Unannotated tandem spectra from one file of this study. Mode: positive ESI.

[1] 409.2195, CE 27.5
+ [<4%]: m/z 52.979 86.097 95.086 97.065 317.189 339.143
++++ [>50%]: m/z 409.219

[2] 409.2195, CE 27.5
+ [<4%]: m/z 56.765 82.785 85.700 91.377 99.825 191.509 373.177 391.208
++++ [>50%]: m/z 409.219

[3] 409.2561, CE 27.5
+ [<4%]: m/z 70.948 93.071 136.036 201.815 234.220 270.040 336.210 349.169 349.213
++ [4-15%]: m/z 333.094
++++ [>50%]: m/z 409.256

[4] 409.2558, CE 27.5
+ [<4%]: m/z 55.055 58.896 109.101 343.137
++++ [>50%]: m/z 409.256

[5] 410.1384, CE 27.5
+ [<4%]: m/z 107.913 208.080 247.086 269.106 351.185 366.111 366.205 380.078 380.127 387.205 392.127 394.105 395.106
++ [4-15%]: m/z 369.196 382.145
++++ [>50%]: m/z 410.139

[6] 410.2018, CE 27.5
++ [4-15%]: m/z 117.055
++++ [>50%]: m/z 86.097 132.102

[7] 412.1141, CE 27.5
+ [<4%]: m/z 99.045 110.072 224.071 253.073 254.082 279.077 281.092 295.108 298.072 305.093 307.083 307.109 321.088 333.086 338.102 350.114 366.099 367.092
++ [4-15%]: m/z 323.103 351.098 353.077
+++ [15-50%]: m/z 282.076 297.087 309.087 349.082 368.124 395.088
++++ [>50%]: m/z 412.111

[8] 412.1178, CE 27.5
+ [<4%]: m/z 54.001 175.076 221.082 323.319 329.833 370.223 384.121 397.092
++ [4-15%]: m/z 193.086 334.205 352.216
++++ [>50%]: m/z 412.118

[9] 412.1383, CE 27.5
+ [<4%]: m/z 321.098
++ [4-15%]: m/z 306.076 333.062 334.071 358.062 359.055 371.091 389.102
+++ [15-50%]: m/z 341.043 349.095 380.107
++++ [>50%]: m/z 350.049

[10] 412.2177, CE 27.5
++ [4-15%]: m/z 69.071
++++ [>50%]: m/z 86.097 132.102

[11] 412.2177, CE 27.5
++ [4-15%]: m/z 69.071
++++ [>50%]: m/z 86.097 132.102

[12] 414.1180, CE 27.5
+ [<4%]: m/z 137.059 204.064 224.070 229.072 308.054 311.078 324.085
++ [4-15%]: m/z 99.081 228.066 235.132 253.073 286.070 294.076 296.055 323.079 354.097 396.199
+++ [15-50%]: m/z 339.074
++++ [>50%]: m/z 225.078 257.068 382.092 414.115

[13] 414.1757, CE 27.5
+ [<4%]: m/z 69.035 71.050 81.034 96.045 166.087 244.098
++ [4-15%]: m/z 85.029 149.060 151.076 161.059 164.070 175.064 178.086 179.070 196.098 216.066 220.098 252.124 396.080 396.167
+++ [15-50%]: m/z 99.045 121.065 137.060 188.071 234.076 252.087
++++ [>50%]: m/z 204.066 414.179

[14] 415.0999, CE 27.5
+ [<4%]: m/z 250.196 286.749 400.339
++++ [>50%]: m/z 415.100

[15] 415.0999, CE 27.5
+ [<4%]: m/z 58.066 73.892 81.034 89.055 93.943 106.062 183.113 235.171 279.905 397.155 407.465
++ [4-15%]: m/z 70.066 72.082 99.045 116.070 125.047 147.044 148.048
++++ [>50%]: m/z 415.099

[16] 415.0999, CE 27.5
+ [<4%]: m/z 72.018 211.867 390.233
++++ [>50%]: m/z 415.099

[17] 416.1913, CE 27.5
++ [4-15%]: m/z 152.057
+++ [15-50%]: m/z 138.091
++++ [>50%]: m/z 121.065

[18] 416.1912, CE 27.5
+++ [15-50%]: m/z 138.091
++++ [>50%]: m/z 121.065

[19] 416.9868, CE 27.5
++ [4-15%]: m/z 134.996 219.020 243.021 259.000 261.031 262.032 287.046 298.034 352.063 358.053 394.074 398.976
+++ [15-50%]: m/z 98.976 116.986 213.001 256.964 269.036 288.046 333.052 334.053 357.043 375.062 416.986
++++ [>50%]: m/z 270.037 274.975 292.986 301.016 376.064

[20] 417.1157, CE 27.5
+ [<4%]: m/z 72.981 99.044 121.065 381.167 399.178
++++ [>50%]: m/z 417.115

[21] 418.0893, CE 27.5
+ [<4%]: m/z 81.071 91.106 136.968 144.937 301.699 314.092
++ [4-15%]: m/z 377.109 383.243 400.081
+++ [15-50%]: m/z 320.091
++++ [>50%]: m/z 418.086

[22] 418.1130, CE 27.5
+ [<4%]: m/z 267.125 268.096 358.136
++ [4-15%]: m/z 226.085 229.109 252.101 271.082 286.108 288.087 299.076 314.103 330.098 337.095 340.118 342.094 342.132 344.112 357.083 368.112 386.123
+++ [15-50%]: m/z 227.094 259.084 298.071 298.143 372.107 400.103
++++ [>50%]: m/z 358.092 418.110

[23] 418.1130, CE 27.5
+ [<4%]: m/z 314.139 358.090 372.110
++ [4-15%]: m/z 58.066 86.097 227.094 266.081 270.112 271.084 308.091 310.072 312.088 315.108 327.072 340.082 344.112 374.122 386.086
+++ [15-50%]: m/z 226.086 255.088 259.083 286.109 299.079 300.085 340.118 342.096
++++ [>50%]: m/z 314.102 418.107

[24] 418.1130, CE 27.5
+ [<4%]: m/z 267.125 268.096 358.136
++ [4-15%]: m/z 226.085 229.109 252.101 271.082 286.108 288.087 299.076 314.103 330.098 337.095 340.118 342.094 342.132 344.112 357.083 368.112 386.123
+++ [15-50%]: m/z 227.094 259.084 298.071 298.143 372.107 400.103
++++ [>50%]: m/z 358.092 418.110

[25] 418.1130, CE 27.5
+ [<4%]: m/z 267.125 268.096 358.136
++ [4-15%]: m/z 226.085 229.109 252.101 271.082 286.108 288.087 299.076 314.103 330.098 337.095 340.118 342.094 342.132 344.112 357.083 368.112 386.123
+++ [15-50%]: m/z 227.094 259.084 298.071 298.143 372.107 400.103
++++ [>50%]: m/z 358.092 418.110

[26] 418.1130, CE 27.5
+ [<4%]: m/z 267.125 268.096 358.136
++ [4-15%]: m/z 226.085 229.109 252.101 271.082 286.108 288.087 299.076 314.103 330.098 337.095 340.118 342.094 342.132 344.112 357.083 368.112 386.123
+++ [15-50%]: m/z 227.094 259.084 298.071 298.143 372.107 400.103
++++ [>50%]: m/z 358.092 418.110

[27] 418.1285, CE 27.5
+ [<4%]: m/z 292.096
+++ [15-50%]: m/z 418.128
++++ [>50%]: m/z 320.092

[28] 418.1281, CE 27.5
+++ [15-50%]: m/z 418.128
++++ [>50%]: m/z 320.092

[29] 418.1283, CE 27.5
+ [<4%]: m/z 292.096
+++ [15-50%]: m/z 418.128
++++ [>50%]: m/z 320.092

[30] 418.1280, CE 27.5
+ [<4%]: m/z 292.096
+++ [15-50%]: m/z 418.128
++++ [>50%]: m/z 320.092

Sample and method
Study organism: Coptis chinensis
MS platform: Q Exactive
Project: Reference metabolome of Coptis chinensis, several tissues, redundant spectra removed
